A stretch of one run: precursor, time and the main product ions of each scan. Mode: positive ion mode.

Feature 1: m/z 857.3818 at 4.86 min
237.0833 (999)
857.3868 (577)
195.0362 (269)
797.4479 (40)
643.2858 (36)
116.9696 (30)
643.3065 (26)
184.0703 (22)

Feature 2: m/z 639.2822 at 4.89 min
622.3121 (999)
510.1888 (335)
566.2516 (330)
509.1854 (158)
454.1266 (96)
336.1812 (69)
565.2484 (68)
453.1230 (62)
621.3107 (58)
335.1779 (54)
279.1148 (53)
223.0520 (51)
280.1181 (43)
272.2094 (40)
271.2057 (32)
224.0553 (28)

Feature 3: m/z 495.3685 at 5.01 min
419.3522 (999)
495.3680 (509)
153.0541 (159)
125.0594 (74)
169.0523 (30)
413.2711 (24)

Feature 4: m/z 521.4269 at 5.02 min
521.4313 (999)
59.0625 (301)
417.1617 (154)
195.0352 (53)
116.9698 (17)
147.0179 (16)
356.9567 (11)
184.0773 (10)
147.1197 (9)
210.9820 (8)
335.1638 (7)
126.0207 (7)

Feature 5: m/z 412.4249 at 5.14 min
59.0627 (999)
293.0017 (546)
352.0450 (371)
311.0318 (316)
217.0184 (285)
232.9836 (259)
412.4220 (240)
148.8895 (182)
395.3926 (119)
292.9922 (102)
100.1094 (98)
354.3149 (75)
218.0191 (59)
146.8745 (48)
395.2300 (40)
223.2168 (30)

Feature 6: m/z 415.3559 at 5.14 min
415.3551 (999)
151.0741 (616)
177.0914 (274)
191.1055 (251)
341.3002 (161)
205.1211 (115)
85.0654 (80)
165.0933 (60)
397.2669 (40)
95.0878 (39)
341.3157 (37)
232.9874 (31)
397.3302 (27)
161.0980 (26)
123.0754 (22)
119.0874 (22)
239.2363 (21)
219.1375 (20)
201.1376 (19)
59.0631 (15)

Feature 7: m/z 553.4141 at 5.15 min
553.4171 (999)
59.0627 (510)
195.0378 (174)
433.0127 (113)
500.4478 (112)
485.3578 (110)
536.4653 (87)

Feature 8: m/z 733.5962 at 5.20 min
675.5438 (999)
184.0733 (323)
733.5959 (118)

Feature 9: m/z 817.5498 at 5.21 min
688.3965 (999)
632.3325 (414)
759.5762 (402)
744.4609 (285)
219.1746 (273)
576.2693 (263)
713.4822 (221)
697.5192 (177)
503.2926 (175)
757.5349 (173)
184.0739 (133)
470.2330 (129)
800.5180 (117)
163.1104 (105)
638.4564 (87)
444.2238 (74)
475.2695 (50)
179.1043 (45)
195.0340 (44)
800.5603 (40)
526.2891 (38)
756.4850 (38)

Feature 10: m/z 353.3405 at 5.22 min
293.0095 (999)
232.9840 (847)
353.3435 (740)
69.0702 (186)
148.8909 (183)
285.2846 (141)
146.8711 (101)
195.0416 (68)
195.0307 (58)
250.9892 (55)
59.0633 (53)
146.8840 (51)
293.9964 (24)

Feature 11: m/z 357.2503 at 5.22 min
357.2482 (999)
162.9454 (366)
348.2448 (301)
118.9202 (129)
236.2361 (108)
222.0156 (95)
136.9287 (77)
340.3307 (73)
59.0801 (71)
86.1000 (62)
340.3504 (58)
180.9524 (56)
256.9588 (51)
264.2669 (43)
104.1081 (40)
184.0743 (39)
71.0769 (31)
347.1404 (29)
59.0620 (26)
152.8820 (26)
261.9421 (26)
125.0002 (24)

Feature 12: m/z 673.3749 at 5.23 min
184.0746 (999)
569.2879 (351)
59.0660 (57)

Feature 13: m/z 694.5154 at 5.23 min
694.5217 (999)
579.5356 (292)
474.4641 (106)
492.4845 (81)
664.9913 (71)
654.4138 (35)
628.3974 (27)
280.2646 (24)
654.4548 (17)
635.4444 (17)
492.4584 (14)
253.2494 (13)
532.3175 (13)
610.3953 (10)
348.2484 (8)
184.0769 (7)
635.4337 (7)
236.2258 (6)

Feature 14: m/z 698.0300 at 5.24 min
638.4514 (999)
514.4589 (811)
639.4576 (449)
515.4682 (261)
698.0382 (66)
146.9823 (53)

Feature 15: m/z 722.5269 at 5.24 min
722.5302 (999)
184.0721 (214)
468.3847 (25)
675.5453 (20)

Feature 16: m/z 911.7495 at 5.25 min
599.4374 (999)
911.7523 (876)
894.7242 (268)
175.1329 (85)
233.1752 (78)
894.6924 (65)
291.2183 (42)
117.0915 (34)
465.3476 (31)
407.2950 (21)

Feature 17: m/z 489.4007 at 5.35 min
489.4030 (999)
237.0826 (502)
195.0368 (236)
59.0621 (132)
431.3699 (91)
295.1360 (86)
327.2595 (47)
447.3800 (46)
431.3465 (32)
458.2502 (28)
116.9659 (26)
134.9794 (20)
480.7982 (19)
472.2886 (19)
472.3285 (19)
431.0886 (18)
431.0065 (18)
370.2467 (17)

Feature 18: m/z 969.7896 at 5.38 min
657.4810 (999)
969.7914 (940)
952.7651 (352)
175.1331 (66)
291.2170 (65)
233.1746 (56)
349.2568 (37)
540.4822 (32)
117.0906 (31)
664.4752 (24)

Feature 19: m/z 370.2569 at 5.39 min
370.2564 (999)
162.9451 (312)
361.2544 (294)
262.2546 (166)
222.0217 (76)
180.9561 (62)
118.9218 (62)
264.2634 (49)
340.7265 (37)
240.0346 (34)
353.3322 (22)
355.2603 (16)
81.0695 (16)
294.2336 (15)
104.1086 (13)
67.0583 (12)
184.0684 (12)
184.0741 (12)
95.0871 (11)
294.2131 (10)
252.1504 (9)
91.0531 (8)

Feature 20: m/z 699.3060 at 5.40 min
675.5261 (999)
516.4620 (906)
195.0282 (835)
184.0784 (811)
516.4828 (453)

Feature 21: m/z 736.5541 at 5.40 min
678.5082 (999)
736.5588 (377)
184.0747 (139)

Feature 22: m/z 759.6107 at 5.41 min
701.5607 (999)
184.0735 (337)

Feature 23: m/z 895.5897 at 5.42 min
701.5593 (999)
895.5873 (180)
184.0735 (178)

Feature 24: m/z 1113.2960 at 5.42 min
1113.3008 (999)
723.5380 (451)
664.4717 (274)
1082.3129 (274)
723.5668 (236)
724.5457 (155)
802.5032 (98)
540.4729 (53)
863.4844 (51)
184.0713 (23)

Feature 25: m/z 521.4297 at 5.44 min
521.4332 (999)
59.0631 (247)
445.3547 (182)
403.3719 (138)
445.3747 (123)
195.0321 (115)
503.4102 (112)
195.0410 (61)
503.4315 (56)
427.3589 (39)
417.3782 (38)
385.3489 (37)
165.0912 (32)
137.0576 (29)
427.3720 (26)
177.0297 (25)
100.1172 (19)
167.0665 (16)
116.9647 (13)
441.2945 (13)
401.3705 (12)

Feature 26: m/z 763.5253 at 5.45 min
705.5313 (999)
763.5230 (607)
184.0735 (231)
721.0366 (107)
664.4585 (107)
724.5303 (105)
723.5342 (101)
540.4728 (96)
704.4907 (72)
185.0774 (63)
701.5479 (56)
501.4794 (42)
732.5189 (30)
540.4922 (27)
704.5269 (21)
665.4706 (20)
665.4909 (20)

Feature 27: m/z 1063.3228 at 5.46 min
723.5336 (999)
701.5668 (920)
724.5403 (619)
1063.3320 (510)
184.0734 (412)
723.5626 (403)
702.5549 (397)
664.4677 (392)
725.5370 (310)
540.4821 (182)
665.4399 (112)
665.4816 (78)
104.1067 (78)
711.5410 (70)
701.6090 (63)
702.5858 (40)
86.0984 (32)

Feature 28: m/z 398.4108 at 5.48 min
59.0625 (999)
398.4066 (360)
381.3669 (135)
381.2440 (37)
381.3391 (37)
101.0599 (30)
317.2893 (20)

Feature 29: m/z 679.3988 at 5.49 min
184.0734 (999)
59.0625 (547)
621.3508 (372)
185.0755 (245)
186.0784 (98)

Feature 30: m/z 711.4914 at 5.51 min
652.4664 (999)
528.4777 (711)
59.0623 (143)
699.5429 (63)
540.4868 (39)
650.4034 (37)
640.4659 (37)

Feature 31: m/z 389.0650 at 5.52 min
195.0356 (999)
116.9680 (297)
371.0541 (205)
389.0653 (72)
134.9783 (43)

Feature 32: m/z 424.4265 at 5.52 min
59.0628 (999)
424.4259 (446)
364.2580 (176)
407.3521 (143)
239.1542 (118)
133.0959 (91)
149.0304 (72)
364.2393 (65)
407.3370 (57)
364.2029 (54)
239.1422 (51)
149.0217 (45)
162.9555 (43)
355.8013 (43)
355.2504 (43)
230.2529 (26)
418.1927 (23)

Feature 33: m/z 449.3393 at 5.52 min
431.3772 (999)
59.0629 (700)
449.3380 (667)
432.3563 (201)
429.3783 (176)
165.0896 (117)
195.0340 (68)
168.0951 (63)
85.1015 (56)
431.3546 (50)
191.1027 (50)
166.0965 (47)
71.0824 (41)
149.0204 (30)
419.2483 (25)

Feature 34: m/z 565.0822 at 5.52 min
371.0522 (999)
195.0356 (283)
329.0060 (121)
565.0782 (120)
116.9687 (37)
353.0461 (37)
311.0007 (28)
268.9492 (24)

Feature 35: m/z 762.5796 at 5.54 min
704.5204 (999)
762.5882 (423)
184.0738 (217)
727.5444 (25)
745.5433 (21)

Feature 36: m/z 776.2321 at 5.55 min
776.2283 (999)
355.0713 (378)
371.1010 (345)
429.0888 (190)
445.1208 (189)
281.0506 (156)
741.1945 (146)
341.0189 (143)
184.0734 (136)
503.1044 (129)
266.9957 (69)
297.0798 (61)
519.1357 (48)
223.0631 (38)
415.0381 (34)
299.0624 (23)
207.0299 (22)
185.0770 (21)
389.1093 (21)
359.0338 (18)
221.0872 (12)
326.9670 (12)

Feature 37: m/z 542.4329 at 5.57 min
542.4265 (999)
507.3321 (870)
114.0663 (380)
225.0050 (370)
243.0206 (199)
469.3641 (106)
235.0278 (94)
525.4068 (84)
222.9944 (55)
196.9762 (52)
447.1155 (47)
253.0374 (35)
223.0060 (33)
495.3115 (33)
525.3315 (28)
328.2108 (27)
271.0482 (24)
230.9764 (22)
237.0437 (19)

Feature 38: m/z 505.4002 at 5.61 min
505.3977 (999)
59.0621 (970)
445.3549 (33)
392.2389 (23)

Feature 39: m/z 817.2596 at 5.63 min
817.2585 (999)
59.0626 (106)
800.5224 (53)
759.5782 (37)
219.1757 (32)
179.1040 (27)
814.6262 (27)
759.5415 (14)
758.5498 (14)
758.5848 (14)
757.1122 (14)
711.5217 (14)
668.4228 (13)
371.0600 (10)
184.0792 (9)
184.0696 (6)

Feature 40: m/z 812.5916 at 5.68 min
754.5388 (999)
812.5927 (233)
184.0730 (138)
627.5346 (24)

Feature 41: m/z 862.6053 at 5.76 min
804.5525 (999)
862.6016 (164)
184.0733 (104)

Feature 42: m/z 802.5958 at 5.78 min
219.1744 (999)
220.1778 (596)
785.5289 (293)
729.4648 (44)
619.4688 (38)
743.4609 (38)
203.1433 (32)

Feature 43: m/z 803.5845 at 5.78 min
219.1747 (999)
220.1778 (785)
786.5307 (282)
221.1808 (198)
744.4670 (52)
620.4733 (50)
730.4728 (37)
184.0734 (29)
203.1423 (23)

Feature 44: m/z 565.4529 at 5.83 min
371.0548 (999)
565.4554 (368)
195.0357 (274)
489.3929 (257)
329.0078 (124)
59.0626 (96)
429.3732 (84)
310.9972 (45)
550.4365 (36)
116.9679 (34)
353.0490 (28)

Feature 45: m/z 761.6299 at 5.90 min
703.5730 (999)
184.0731 (318)
761.6256 (115)

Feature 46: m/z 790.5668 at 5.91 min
790.5754 (999)
184.0733 (749)
732.5457 (348)
782.5706 (175)
780.5374 (157)
780.5710 (115)
703.5834 (97)
185.0763 (95)
605.5298 (90)
186.0765 (60)
732.5708 (60)
778.5279 (51)
731.5483 (50)
478.3336 (32)
772.5439 (31)
603.5192 (27)
124.9991 (25)
605.5510 (23)
788.1187 (21)
780.5888 (21)
772.6047 (20)
515.2455 (17)

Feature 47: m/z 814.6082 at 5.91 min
756.5527 (999)
814.6072 (155)
184.0733 (137)

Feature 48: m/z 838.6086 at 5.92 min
780.5521 (999)
838.6057 (145)
184.0733 (124)

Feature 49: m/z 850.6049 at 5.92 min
792.5493 (999)
850.6063 (152)
184.0732 (104)

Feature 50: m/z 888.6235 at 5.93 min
830.5682 (999)
888.6186 (178)
628.5376 (166)
184.0730 (92)
627.5262 (27)

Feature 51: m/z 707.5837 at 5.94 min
707.5867 (999)
184.0740 (169)
186.0774 (104)
185.0763 (83)
187.0805 (29)
704.5930 (10)
705.5889 (8)
689.5887 (8)

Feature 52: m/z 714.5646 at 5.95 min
703.5746 (999)
666.4859 (376)
184.0726 (347)
542.4930 (274)
573.4914 (210)
704.5817 (76)
543.4940 (36)

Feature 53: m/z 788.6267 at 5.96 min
788.6252 (999)
184.0732 (241)
603.5340 (154)
730.5350 (134)
647.5031 (57)
770.6198 (10)

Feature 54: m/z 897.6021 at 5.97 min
703.5741 (999)
184.0733 (197)
897.6021 (182)

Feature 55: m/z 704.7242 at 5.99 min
184.0735 (999)
185.0762 (453)
686.5673 (120)
125.0003 (71)
702.3148 (67)
86.0980 (33)

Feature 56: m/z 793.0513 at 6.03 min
184.0738 (999)
783.5673 (419)
782.5724 (370)
784.5806 (271)
756.5475 (177)
785.5772 (167)
780.5736 (150)
370.3618 (140)
778.5429 (118)
793.0562 (115)
604.5370 (99)
757.5280 (85)
185.0762 (84)
780.5438 (82)
405.3906 (81)
603.5341 (78)
371.3583 (77)
779.5296 (75)
781.5908 (65)
781.5434 (63)
719.4720 (60)
786.6089 (59)

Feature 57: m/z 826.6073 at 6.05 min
768.5536 (999)
826.6006 (413)
184.0730 (147)

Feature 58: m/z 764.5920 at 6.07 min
706.5376 (999)
623.5028 (609)
184.0738 (260)
337.2763 (51)

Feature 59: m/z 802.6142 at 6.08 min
744.5546 (999)
184.0735 (152)
743.4641 (61)
619.4704 (60)
219.1741 (29)

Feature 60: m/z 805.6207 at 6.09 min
746.4785 (999)
622.4881 (811)
184.0735 (597)
600.5073 (180)
747.5643 (134)
621.4849 (115)
745.4780 (107)
146.9818 (78)

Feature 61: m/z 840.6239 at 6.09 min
782.5699 (999)
840.6212 (196)
184.0737 (128)

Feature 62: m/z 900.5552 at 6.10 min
706.5403 (999)
900.5675 (291)
184.0734 (119)
782.5739 (40)

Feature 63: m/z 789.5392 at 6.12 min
604.5363 (999)
731.5931 (929)
648.5136 (501)
184.0732 (479)
603.5378 (231)
731.5389 (219)
730.5923 (154)
185.0769 (90)
729.5210 (81)
730.5250 (45)
771.5974 (21)

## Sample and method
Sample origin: Homo sapiens
Study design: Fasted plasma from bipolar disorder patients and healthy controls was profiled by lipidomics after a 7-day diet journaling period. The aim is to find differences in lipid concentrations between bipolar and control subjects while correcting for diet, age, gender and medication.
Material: fasted plasma
Method: positive mode QTOF
Clinical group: bipolar disorder (type I)
Title: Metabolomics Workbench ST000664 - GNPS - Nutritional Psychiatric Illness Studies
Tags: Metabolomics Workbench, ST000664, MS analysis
